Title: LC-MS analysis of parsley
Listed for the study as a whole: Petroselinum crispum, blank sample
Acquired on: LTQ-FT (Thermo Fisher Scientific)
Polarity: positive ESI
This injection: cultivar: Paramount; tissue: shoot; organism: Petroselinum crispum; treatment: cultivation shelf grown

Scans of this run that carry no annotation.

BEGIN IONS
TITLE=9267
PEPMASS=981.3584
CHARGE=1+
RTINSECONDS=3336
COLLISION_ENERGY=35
286.105 5
301.102 51
343.160 2
463.177 5
505.194 3
549.142 100
715.298 5
733.525 7
962.730 7
963.453 9
END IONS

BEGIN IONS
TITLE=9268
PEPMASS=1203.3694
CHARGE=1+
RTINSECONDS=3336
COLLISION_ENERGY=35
827.122 13
832.933 31
833.538 14
961.474 26
1008.240 15
1020.434 14
1110.704 22
1158.477 45
1170.627 14
1184.534 100
END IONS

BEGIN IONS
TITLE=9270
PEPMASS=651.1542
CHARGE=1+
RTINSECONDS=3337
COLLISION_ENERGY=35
271.088 100
433.149 5
475.257 3
519.187 66
565.178 6
END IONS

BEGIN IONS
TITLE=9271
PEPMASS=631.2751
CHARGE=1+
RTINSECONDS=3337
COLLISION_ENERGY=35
299.248 4
434.290 3
464.290 10
465.409 3
490.230 3
587.337 68
588.344 21
613.306 100
614.331 32
END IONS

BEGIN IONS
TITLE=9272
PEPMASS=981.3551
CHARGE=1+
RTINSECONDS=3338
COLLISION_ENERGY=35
286.046 6
301.125 56
343.185 4
379.094 3
463.103 10
549.211 100
715.346 4
733.415 5
962.292 4
963.435 7
END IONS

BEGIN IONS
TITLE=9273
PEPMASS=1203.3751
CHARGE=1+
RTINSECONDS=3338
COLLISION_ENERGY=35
668.564 92
752.401 52
844.356 47
845.207 64
946.970 53
976.413 100
978.379 49
1159.240 95
1166.530 40
1181.355 80
END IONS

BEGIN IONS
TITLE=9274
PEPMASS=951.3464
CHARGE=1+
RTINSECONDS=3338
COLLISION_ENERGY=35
271.052 42
349.185 3
415.253 3
433.272 5
519.150 100
520.195 8
685.447 6
703.344 12
933.295 8
END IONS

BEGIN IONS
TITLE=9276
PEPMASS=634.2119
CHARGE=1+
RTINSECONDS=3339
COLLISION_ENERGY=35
313.222 6
315.207 7
331.239 11
466.302 8
588.741 9
589.343 57
590.420 9
614.699 8
615.353 100
616.337 23
END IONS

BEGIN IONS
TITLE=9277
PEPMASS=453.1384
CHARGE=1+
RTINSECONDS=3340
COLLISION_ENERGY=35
146.956 100
165.062 8
255.115 5
271.009 7
289.014 6
291.057 81
309.050 20
351.187 8
417.318 3
435.075 18
END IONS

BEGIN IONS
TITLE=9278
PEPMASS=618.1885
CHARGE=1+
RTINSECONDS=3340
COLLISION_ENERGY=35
299.133 12
386.219 7
453.413 15
464.321 5
471.296 100
489.295 35
573.422 6
581.357 7
599.326 77
600.393 22
END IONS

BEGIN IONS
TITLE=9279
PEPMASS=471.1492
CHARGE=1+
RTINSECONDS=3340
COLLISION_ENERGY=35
271.009 9
288.897 6
291.181 4
306.997 5
309.103 3
430.071 3
434.532 9
435.317 5
452.379 24
453.092 100
END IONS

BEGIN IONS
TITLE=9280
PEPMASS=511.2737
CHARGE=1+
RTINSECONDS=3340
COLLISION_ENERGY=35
262.137 14
289.219 19
347.149 28
429.195 13
463.842 13
467.262 36
479.019 25
492.796 27
493.400 100
494.486 15
END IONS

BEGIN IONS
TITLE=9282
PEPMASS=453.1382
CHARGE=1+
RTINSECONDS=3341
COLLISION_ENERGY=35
146.956 100
165.097 7
255.068 4
270.954 8
288.976 6
291.094 86
309.028 16
351.101 10
417.111 4
435.078 15
END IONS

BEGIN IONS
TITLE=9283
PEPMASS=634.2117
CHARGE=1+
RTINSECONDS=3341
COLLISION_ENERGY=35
313.181 5
315.249 8
331.135 15
466.309 5
588.497 10
589.329 46
590.381 7
597.326 5
615.306 100
616.393 21
END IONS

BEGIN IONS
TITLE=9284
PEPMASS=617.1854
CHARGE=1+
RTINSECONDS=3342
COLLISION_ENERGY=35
285.238 7
299.261 8
386.228 6
453.358 17
464.276 7
471.286 100
489.307 26
573.448 8
599.322 52
600.327 27
END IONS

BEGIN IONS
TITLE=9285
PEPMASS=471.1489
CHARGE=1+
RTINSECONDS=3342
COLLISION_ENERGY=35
270.995 8
289.127 6
291.119 5
307.033 3
434.443 3
435.227 8
452.468 29
453.145 100
END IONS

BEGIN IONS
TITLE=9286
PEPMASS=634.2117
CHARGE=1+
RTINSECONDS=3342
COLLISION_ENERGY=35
313.133 10
315.283 8
331.244 17
332.234 16
452.320 11
453.080 37
588.374 7
590.208 40
616.310 100
617.288 35
END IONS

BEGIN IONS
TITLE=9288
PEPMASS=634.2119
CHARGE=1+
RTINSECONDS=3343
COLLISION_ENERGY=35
271.002 10
291.129 12
316.191 10
331.222 14
332.125 16
452.312 19
453.062 52
590.246 32
616.380 100
617.332 21
END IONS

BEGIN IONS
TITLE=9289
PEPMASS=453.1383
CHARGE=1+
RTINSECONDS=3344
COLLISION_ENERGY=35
146.942 100
148.047 19
271.049 8
291.123 57
292.091 15
309.039 8
351.141 13
417.129 5
435.129 13
436.211 6
END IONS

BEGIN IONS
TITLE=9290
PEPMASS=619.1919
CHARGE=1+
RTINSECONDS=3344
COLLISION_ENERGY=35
299.263 5
386.259 7
453.422 17
454.331 5
471.288 100
472.380 19
489.291 21
490.334 5
600.285 27
601.379 25
END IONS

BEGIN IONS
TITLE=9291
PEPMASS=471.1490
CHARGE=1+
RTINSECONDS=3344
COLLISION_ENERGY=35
199.249 14
271.280 12
385.456 12
405.137 16
427.355 16
429.063 14
441.202 16
444.359 31
453.238 47
454.232 100
END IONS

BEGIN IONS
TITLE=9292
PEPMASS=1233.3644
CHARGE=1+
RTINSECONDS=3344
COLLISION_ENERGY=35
733.424 85
781.012 38
827.144 31
1101.338 33
1218.630 100
END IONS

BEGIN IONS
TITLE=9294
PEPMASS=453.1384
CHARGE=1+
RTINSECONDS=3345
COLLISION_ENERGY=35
146.962 100
147.940 10
165.099 4
271.066 10
291.069 63
292.084 9
309.042 13
351.084 12
417.145 4
435.069 13
END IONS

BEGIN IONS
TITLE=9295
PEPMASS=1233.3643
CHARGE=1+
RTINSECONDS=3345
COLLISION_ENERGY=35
1215.502 100
END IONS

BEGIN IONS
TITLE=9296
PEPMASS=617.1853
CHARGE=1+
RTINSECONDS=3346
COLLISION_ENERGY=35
299.337 11
386.268 8
453.208 20
454.392 9
471.312 100
472.200 16
489.239 36
582.188 8
600.348 21
601.320 46
END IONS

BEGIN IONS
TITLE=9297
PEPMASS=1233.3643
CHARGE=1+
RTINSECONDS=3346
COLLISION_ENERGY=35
822.482 63
901.970 79
920.494 100
1089.759 86
1180.357 63
END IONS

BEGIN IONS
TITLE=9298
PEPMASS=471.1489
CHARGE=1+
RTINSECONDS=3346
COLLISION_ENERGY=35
268.130 10
271.133 12
275.192 10
337.186 13
390.150 16
427.459 20
444.364 13
453.266 100
454.407 91
463.114 13
END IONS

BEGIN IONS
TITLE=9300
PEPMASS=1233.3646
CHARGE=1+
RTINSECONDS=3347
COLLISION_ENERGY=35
518.249 48
615.372 48
647.289 48
715.594 80
943.270 23
947.813 68
1215.634 100
END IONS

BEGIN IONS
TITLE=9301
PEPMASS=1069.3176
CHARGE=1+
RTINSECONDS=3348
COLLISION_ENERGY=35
520.435 100
669.495 27
705.251 37
728.700 12
808.690 34
909.968 28
END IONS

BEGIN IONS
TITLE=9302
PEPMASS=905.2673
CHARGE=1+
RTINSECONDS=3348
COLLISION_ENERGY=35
270.902 42
417.456 44
421.428 21
453.297 90
507.492 26
520.269 27
527.230 39
599.114 24
656.424 21
887.240 100
END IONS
